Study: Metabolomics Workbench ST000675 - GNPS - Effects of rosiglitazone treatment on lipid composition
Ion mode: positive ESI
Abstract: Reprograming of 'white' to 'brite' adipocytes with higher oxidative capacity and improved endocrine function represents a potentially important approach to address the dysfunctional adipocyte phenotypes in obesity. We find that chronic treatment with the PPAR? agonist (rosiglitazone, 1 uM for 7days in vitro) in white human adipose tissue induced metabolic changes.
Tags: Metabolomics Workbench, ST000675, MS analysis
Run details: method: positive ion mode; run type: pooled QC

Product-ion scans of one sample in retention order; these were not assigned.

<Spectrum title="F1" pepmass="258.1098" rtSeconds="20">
<peak_mz>98.9807 104.1049 124.9885 124.9992 167.0596 240.0895</peak_mz>
<abundance>51 100 29 14 22 53</abundance>
</Spectrum>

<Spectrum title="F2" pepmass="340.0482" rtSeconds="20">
<peak_mz>71.0414 88.0655 90.0631 126.0373 177.0433 179.0418 181.0388 196.0681 233.9386 234.0422 285.0489 287.0445</peak_mz>
<abundance>12 20 3 7 31 100 39 4 4 16 7 2</abundance>
</Spectrum>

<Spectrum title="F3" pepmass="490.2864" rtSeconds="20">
<peak_mz>87.0450 197.0516 229.0840 235.1155 299.1393 314.1777 473.2672 490.2815</peak_mz>
<abundance>12 24 51 6 29 100 34 97</abundance>
</Spectrum>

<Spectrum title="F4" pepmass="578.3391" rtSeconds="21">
<peak_mz>112.8955 284.9595 284.9775 300.9562 427.1672 561.3590 578.3416</peak_mz>
<abundance>5 8 54 100 66 45 12</abundance>
</Spectrum>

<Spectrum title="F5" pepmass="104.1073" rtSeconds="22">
<peak_mz>58.0663 59.0737 60.0813 88.0721 104.1050</peak_mz>
<abundance>14 2 25 1 100</abundance>
</Spectrum>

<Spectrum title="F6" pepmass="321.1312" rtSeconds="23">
<peak_mz>96.9217 98.9170 104.9933 112.8961 136.9404 136.9465 138.9364 140.9371 156.9242 220.9429 222.9433 235.0402 238.8829 238.9161 239.0304 239.0576 246.7808 260.9399 321.1296</peak_mz>
<abundance>5 8 1 10 9 3 33 33 10 18 15 3 12 12 8 6 6 6 100</abundance>
</Spectrum>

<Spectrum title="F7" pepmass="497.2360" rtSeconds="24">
<peak_mz>136.9397 150.9784 152.9729 168.9430 218.9420 234.9152 235.0127 251.0483 299.0409 300.9344 300.9497 316.9261 316.9587 332.8841 332.9036 332.9603 398.9207 398.9652 399.0288 399.1613 414.9115 415.0466 437.0735 495.6600 497.2365</peak_mz>
<abundance>22 3 1 1 10 13 1 1 1 1 5 18 1 1 2 1 7 1 2 1 1 2 2 1 100</abundance>
</Spectrum>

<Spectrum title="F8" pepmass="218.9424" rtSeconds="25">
<peak_mz>136.9406 218.9393</peak_mz>
<abundance>100 12</abundance>
</Spectrum>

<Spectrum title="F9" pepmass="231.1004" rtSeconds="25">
<peak_mz>105.0289 112.9009 114.8967 141.0697 142.0789 149.0154 153.0727 158.0772 169.0587 185.0926 231.1015</peak_mz>
<abundance>7 8 4 6 2 7 9 14 5 96 100</abundance>
</Spectrum>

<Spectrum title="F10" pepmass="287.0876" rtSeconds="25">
<peak_mz>78.9571 112.8949 114.8912 122.9240 122.9306 136.9413 136.9475 204.9347 204.9677 242.9567 242.9677</peak_mz>
<abundance>30 36 28 16 5 62 8 31 100 15 8</abundance>
</Spectrum>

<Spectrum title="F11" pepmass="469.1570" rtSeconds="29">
<peak_mz>176.0152 396.1103 409.1624 452.1664</peak_mz>
<abundance>5 62 38 100</abundance>
</Spectrum>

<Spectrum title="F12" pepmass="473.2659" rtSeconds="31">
<peak_mz>59.0641 409.1788 473.2664</peak_mz>
<abundance>14 1 100</abundance>
</Spectrum>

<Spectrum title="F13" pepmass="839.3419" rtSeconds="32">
<peak_mz>425.1373 453.1684 839.3402</peak_mz>
<abundance>30 100 17</abundance>
</Spectrum>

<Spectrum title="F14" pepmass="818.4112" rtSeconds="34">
<peak_mz>105.0703 119.0852 135.0807 267.1215 281.1375 295.1210 387.1811 404.2081 415.2122 432.2403 818.4153</peak_mz>
<abundance>2 11 4 3 7 2 24 11 100 49 28</abundance>
</Spectrum>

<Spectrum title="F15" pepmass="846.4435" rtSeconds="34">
<peak_mz>119.0853 135.0802 281.1387 415.2119 432.2387 846.4416</peak_mz>
<abundance>11 3 6 100 42 19</abundance>
</Spectrum>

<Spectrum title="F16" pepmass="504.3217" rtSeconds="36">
<peak_mz>88.1133 89.1155 90.0655 383.9724 384.1243 443.9822 504.3261</peak_mz>
<abundance>12 11 1 11 6 12 100</abundance>
</Spectrum>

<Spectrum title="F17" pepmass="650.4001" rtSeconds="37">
<peak_mz>119.0887 219.1735 337.0984 415.2079 415.2240 432.2513 437.1936 438.2020 453.1576 453.1825</peak_mz>
<abundance>7 100 25 14 13 6 3 13 20 10</abundance>
</Spectrum>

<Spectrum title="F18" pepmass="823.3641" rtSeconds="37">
<peak_mz>409.1617 437.1935</peak_mz>
<abundance>14 100</abundance>
</Spectrum>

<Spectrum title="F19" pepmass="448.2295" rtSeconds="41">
<peak_mz>105.0732 133.0647 135.0710 297.1292 431.2111</peak_mz>
<abundance>4 73 2 91 100</abundance>
</Spectrum>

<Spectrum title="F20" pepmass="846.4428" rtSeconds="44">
<peak_mz>119.0850 135.0799 281.1379 415.2119 432.2391 846.4449</peak_mz>
<abundance>11 3 6 100 31 15</abundance>
</Spectrum>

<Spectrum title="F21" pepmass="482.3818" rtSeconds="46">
<peak_mz>114.0893 135.0738 187.1464 189.1636 223.1764 317.2530 331.1405 333.2407 341.2586 351.2396 387.1898 387.3342 393.3153 401.3378 403.3347 409.1224 411.3353 419.3555 421.2169 421.2347 422.2224 429.3366 429.4184 433.1589 447.3474 465.1787 465.3519 482.3871</peak_mz>
<abundance>5 6 5 4 7 7 8 7 4 6 13 15 5 22 6 11 55 8 5 10 70 80 6 20 100 48 73 12</abundance>
</Spectrum>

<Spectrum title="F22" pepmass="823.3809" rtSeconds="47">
<peak_mz>409.1701 437.1935 453.1668 454.1667 455.1686 823.3813</peak_mz>
<abundance>26 100 2 3 3 50</abundance>
</Spectrum>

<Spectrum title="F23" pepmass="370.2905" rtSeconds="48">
<peak_mz>83.0514 85.0310 107.0899 119.0916 129.0681 175.0173 176.0152 219.1753 227.0459 228.0487 241.0655 257.0473 258.0563 297.0580 313.1228 314.1277 335.2546 353.2027</peak_mz>
<abundance>25 17 5 2 5 20 4 4 3 6 4 7 6 6 39 100 19 3</abundance>
</Spectrum>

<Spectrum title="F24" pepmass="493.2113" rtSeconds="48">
<peak_mz>175.0163 231.0767 275.0670 313.1077 321.0215 331.1339 377.0877 387.1923 395.1011 433.1578 451.1492 451.1690 451.1985 475.1300 493.2168</peak_mz>
<abundance>9 3 5 2 4 25 15 9 20 21 19 53 3 2 100</abundance>
</Spectrum>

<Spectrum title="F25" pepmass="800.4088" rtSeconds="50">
<peak_mz>119.0856 135.0795 281.1374 313.1194 351.2122 369.1837 386.2090 415.2124 432.2384</peak_mz>
<abundance>12 4 7 13 2 53 29 100 30</abundance>
</Spectrum>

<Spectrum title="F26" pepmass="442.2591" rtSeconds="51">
<peak_mz>100.1223 119.0860 129.0598 133.0693 135.0791 263.1284 397.1913 397.2075 442.2575</peak_mz>
<abundance>3 16 5 4 12 15 22 11 100</abundance>
</Spectrum>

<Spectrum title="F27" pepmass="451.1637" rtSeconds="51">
<peak_mz>119.0828 175.0111 175.0190 331.1368 377.0889 387.1744 387.1957 395.1016 433.1614 451.1631</peak_mz>
<abundance>1 2 6 34 15 4 13 34 16 100</abundance>
</Spectrum>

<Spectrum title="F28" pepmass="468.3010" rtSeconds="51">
<peak_mz>100.1112 135.0171 175.0192 184.0745 275.0631 331.1247 387.2069 395.1074 395.1192 415.3189 427.1489 451.1453 451.1633</peak_mz>
<abundance>5 12 18 55 6 18 30 20 7 14 28 14 100</abundance>
</Spectrum>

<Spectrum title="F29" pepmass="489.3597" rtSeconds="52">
<peak_mz>74.0980 75.1013 119.0874 120.0901 133.0611 135.0840 136.0777 137.0930 147.1268 148.1192 262.9771 262.9867 407.1656 407.1783 412.1825 416.2134 453.1595 453.1771 471.3363 472.2391</peak_mz>
<abundance>100 6 60 40 4 34 8 11 8 16 5 16 44 24 33 46 28 14 7 42</abundance>
</Spectrum>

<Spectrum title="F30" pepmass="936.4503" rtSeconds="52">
<peak_mz>119.0864 281.1385 393.0908 415.2134 432.2391 437.1818 437.1985 449.1438 449.1648 460.1866 466.1812 505.1910 505.2053 505.2211 522.2238 522.2441 874.3931 936.4420</peak_mz>
<abundance>8 14 5 100 33 5 5 51 7 4 6 6 13 12 15 3 10 56</abundance>
</Spectrum>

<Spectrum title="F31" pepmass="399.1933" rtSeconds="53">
<peak_mz>119.0887 129.0726 227.0452 234.8854 256.9602 256.9722 287.0698 299.1670 338.9632 338.9772 343.1322 399.1947</peak_mz>
<abundance>12 2 11 2 2 4 22 3 15 21 100 62</abundance>
</Spectrum>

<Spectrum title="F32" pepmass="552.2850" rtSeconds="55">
<peak_mz>175.0171 231.0787 275.0727 321.0264 331.1279 339.0370 377.0925 387.1960 395.0996 433.1569 451.1646 496.2228 552.2908</peak_mz>
<abundance>3 3 3 2 18 3 11 14 22 14 100 8 88</abundance>
</Spectrum>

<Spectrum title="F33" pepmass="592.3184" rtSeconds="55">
<peak_mz>88.1160 512.4176 592.3156</peak_mz>
<abundance>18 1 100</abundance>
</Spectrum>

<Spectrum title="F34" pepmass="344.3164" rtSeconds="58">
<peak_mz>77.0503 91.0536 98.9849 105.0349 149.0239 152.0603 153.0689 163.0755 164.0763 174.9940 215.0280 228.0945 229.0973 233.0382 251.0024 251.0406 277.2231 295.2310 326.1710 327.0074 327.0776 327.2084</peak_mz>
<abundance>2 2 12 5 4 6 4 14 11 7 5 5 3 4 11 6 4 5 2 20 100 3</abundance>
</Spectrum>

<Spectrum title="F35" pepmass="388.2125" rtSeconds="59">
<peak_mz>57.0712 133.0646 163.0803 175.0169 231.0742 259.0646 286.9166 315.1302 371.1937 388.2136</peak_mz>
<abundance>2 4 10 12 3 5 3 49 89 100</abundance>
</Spectrum>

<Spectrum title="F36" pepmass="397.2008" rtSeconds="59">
<peak_mz>111.0392 119.0899 199.1065 263.1231 263.1419 277.0034 337.2043 397.1972</peak_mz>
<abundance>4 100 14 62 24 11 12 100</abundance>
</Spectrum>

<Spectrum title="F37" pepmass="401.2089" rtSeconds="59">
<peak_mz>59.0605 59.0656 88.1140 89.1151 134.0710 234.1200 341.0876</peak_mz>
<abundance>40 21 100 26 5 13 32</abundance>
</Spectrum>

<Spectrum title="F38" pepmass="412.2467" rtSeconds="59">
<peak_mz>55.0549 83.0865 100.1123 218.0544 412.2483</peak_mz>
<abundance>8 7 100 8 70</abundance>
</Spectrum>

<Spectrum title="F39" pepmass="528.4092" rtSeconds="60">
<peak_mz>88.1128 95.0823 114.0939 279.2356 387.2481 472.1566 511.3946 528.4061</peak_mz>
<abundance>9 7 3 18 30 8 29 100</abundance>
</Spectrum>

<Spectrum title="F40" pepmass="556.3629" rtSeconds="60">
<peak_mz>100.1148 119.0830 161.1318 261.1103 371.2232 483.1769 497.1930 539.2433 556.3623</peak_mz>
<abundance>3 8 8 7 3 13 10 7 100</abundance>
</Spectrum>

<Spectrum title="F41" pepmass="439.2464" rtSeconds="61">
<peak_mz>119.0882 261.1160</peak_mz>
<abundance>100 12</abundance>
</Spectrum>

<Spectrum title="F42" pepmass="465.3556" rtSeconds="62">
<peak_mz>59.0641 69.0478 133.0583 184.0711 405.1637 405.1732 405.2378 447.3434</peak_mz>
<abundance>7 8 11 38 38 57 57 100</abundance>
</Spectrum>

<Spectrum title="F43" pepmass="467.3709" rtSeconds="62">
<peak_mz>265.1868 347.1375 347.1525 403.3484 413.3456 431.3476 449.3502 467.3702</peak_mz>
<abundance>4 14 19 20 20 10 5 100</abundance>
</Spectrum>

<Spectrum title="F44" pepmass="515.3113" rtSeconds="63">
<peak_mz>59.0641 100.1124 101.1165 119.0840</peak_mz>
<abundance>38 50 100 72</abundance>
</Spectrum>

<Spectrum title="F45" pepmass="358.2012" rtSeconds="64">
<peak_mz>91.0558 149.0226 196.9218 205.0825 256.9591 256.9761 309.1960 313.1425 341.0951 358.2005</peak_mz>
<abundance>9 18 3 9 10 4 3 32 73 100</abundance>
</Spectrum>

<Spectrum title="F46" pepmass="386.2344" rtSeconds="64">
<peak_mz>57.0736 74.0981 115.0581 119.0856 159.0801 187.1033 187.1183 201.1248 215.1431 219.1406 313.1227 341.0889 369.1856 386.2357</peak_mz>
<abundance>5 19 2 3 17 5 4 5 39 7 100 7 23 12</abundance>
</Spectrum>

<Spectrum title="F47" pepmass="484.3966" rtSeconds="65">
<peak_mz>55.0580 88.0731 88.1131 89.0567 123.1126 175.1463 201.1611 263.1339 311.2381 317.2427 319.2532 327.2022 333.2855 385.3433 389.3404 395.3202 403.3518 403.3663 413.2931 413.3463 421.3575 431.3423 431.3584 449.3687 467.3241 467.3765 484.3978</peak_mz>
<abundance>3 3 20 10 3 4 6 7 2 2 10 16 2 3 8 8 42 8 5 38 11 11 47 100 9 88 12</abundance>
</Spectrum>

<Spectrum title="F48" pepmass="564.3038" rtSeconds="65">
<peak_mz>461.2054 494.1922 504.3119 505.2299 505.2477 564.3076</peak_mz>
<abundance>8 3 3 21 5 100</abundance>
</Spectrum>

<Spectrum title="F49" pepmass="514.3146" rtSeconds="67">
<peak_mz>83.0852 100.1143 119.0896 415.1955 415.2133 514.3160</peak_mz>
<abundance>2 13 7 2 12 100</abundance>
</Spectrum>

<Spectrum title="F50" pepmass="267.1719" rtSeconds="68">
<peak_mz>80.9784 98.9849 146.9194 155.0431 211.1005 211.1134 222.7955 222.9072 227.1883 249.8280 249.9596 267.1751</peak_mz>
<abundance>19 100 12 27 17 16 6 12 15 3 3 88</abundance>
</Spectrum>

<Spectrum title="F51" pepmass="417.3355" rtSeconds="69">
<peak_mz>119.0858 120.0907 121.0889 121.0985 134.0672 135.0799 135.1201 142.9587 143.0068 148.8997 159.1204 199.0742 200.0779 299.1535 300.1695 335.1289 343.1345 344.1405 356.9735 381.3154 399.3435 400.1962 400.2202 400.2540 417.3320</peak_mz>
<abundance>19 16 2 2 3 3 3 2 3 2 3 4 16 10 17 15 4 13 2 3 3 8 3 100 51</abundance>
</Spectrum>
